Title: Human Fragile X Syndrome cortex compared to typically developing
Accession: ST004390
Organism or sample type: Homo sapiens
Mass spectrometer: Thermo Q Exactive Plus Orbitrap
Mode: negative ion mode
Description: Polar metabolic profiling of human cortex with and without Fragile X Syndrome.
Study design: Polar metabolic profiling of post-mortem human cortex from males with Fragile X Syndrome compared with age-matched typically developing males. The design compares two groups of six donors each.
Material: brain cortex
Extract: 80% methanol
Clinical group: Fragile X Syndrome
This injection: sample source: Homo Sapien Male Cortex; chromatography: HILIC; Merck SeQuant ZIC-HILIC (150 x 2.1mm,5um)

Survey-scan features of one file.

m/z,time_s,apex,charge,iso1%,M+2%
337.035,658,1.1e5,-,-,-
355.088,658,6.4e4,1,15,-
83.024,658,5.3e4,-,-,-
366.927,658,5.3e4,1,24,-
74.989,658,3.5e4,-,-,-
288.950,659,2.3e5,-,-,-
74.992,659,1.5e5,-,-,-
210.972,659,1.3e5,-,-,-
275.018,659,1.3e5,-,-,-
350.001,659,9.5e4,-,-,-
80.964,659,7.1e4,-,-,-
287.954,659,6.8e4,-,-,-
270.939,659,5.4e4,-,-,-
359.040,659,4.8e4,-,-,-
164.115,659,3.7e4,-,-,-
134.035,659,3.6e4,-,-,-
248.041,660,5.7e4,-,-,-
252.915,661,2.4e5,-,-,-
348.903,661,1.1e5,1,12,12
264.943,661,7.9e4,-,-,-
228.921,661,6.2e4,-,-,-
330.892,661,5.2e4,1,23,-
345.025,661,5.1e4,-,-,-
404.044,661,4.3e4,1,12,9
208.937,661,4.3e4,-,-,-
260.041,661,4.2e4,-,-,-
155.107,661,3.6e4,-,-,-
371.975,661,3.7e4,-,-,-
194.936,662,1.3e5,-,-,-
401.051,662,3.7e4,-,-,-
133.013,664,2.3e5,-,-,-
191.028,664,3.5e4,-,-,-
188.056,665,2.3e5,1,8,-
91.021,665,1.1e5,-,-,-
287.008,665,1.1e5,-,-,-
204.998,665,8.4e4,-,-,-
264.952,665,8.3e4,-,-,-
176.932,665,6.2e4,-,-,-
236.893,665,4.0e4,-,-,-
442.017,667,3.7e5,1,14,4
98.963,667,1.8e5,-,-,-
254.904,667,8.6e4,-,-,-
193.023,667,7.3e4,-,-,-
282.953,667,5.2e4,-,-,-
238.891,667,4.4e4,-,-,-
136.051,667,3.4e4,-,-,-
115.075,668,2.9e5,-,-,-
218.905,668,1.1e5,-,-,-
216.897,668,6.7e4,-,-,-
232.046,668,5.1e4,-,-,-
206.163,668,3.6e4,-,-,-
97.963,670,5.2e4,-,-,-
121.028,671,3.1e5,-,-,-
294.994,671,2.5e5,-,-,-
173.008,671,2.1e5,-,-,-
434.813,671,7.1e4,1,29,45
723.155,671,4.7e4,-,-,-
472.783,671,3.6e4,-,-,-
97.958,673,2.3e5,-,-,-
314.865,673,1.8e5,1,17,27
293.997,673,7.5e4,-,-,-
330.842,673,7.0e4,-,-,-
314.874,673,5.1e4,1,20,-
288.987,673,4.6e4,-,-,-
92.024,673,4.3e4,-,-,-
336.847,673,4.2e4,-,-,-
94.976,673,3.9e4,-,-,-
625.187,673,3.3e5,1,24,-
116.070,674,3.9e5,1,6,-
192.022,674,3.2e5,-,-,-
115.075,674,3.0e5,-,-,-
114.055,674,2.8e5,-,-,-
107.035,674,2.7e5,-,-,-
143.107,674,2.6e5,-,-,-
98.963,674,2.5e5,-,-,-
336.859,674,2.2e5,-,-,-
117.018,674,1.7e5,-,-,-
176.916,674,1.3e5,-,-,-
136.939,674,1.2e5,-,-,-
195.926,674,1.1e5,-,-,-
236.884,674,9.9e4,-,-,-
121.050,674,7.0e4,-,-,-
157.051,674,6.9e4,-,-,-
91.029,674,6.4e4,-,-,-
254.894,674,5.1e4,-,-,-
152.917,674,4.9e4,-,-,-
308.048,674,3.7e4,-,-,-
95.983,674,3.6e4,-,-,-
96.962,676,2.3e5,-,-,-
96.956,676,2.2e5,-,-,-
96.975,676,1.4e5,-,-,-
232.883,676,1.0e5,-,-,-
456.808,676,8.1e4,-,-,-
96.928,676,7.3e4,-,-,-
139.969,676,7.2e4,-,-,-
194.917,676,4.7e4,-,-,-
96.991,676,4.1e4,-,-,-
199.097,676,3.5e4,-,-,-
232.874,676,3.4e4,-,-,-
294.887,676,4.1e4,-,-,-
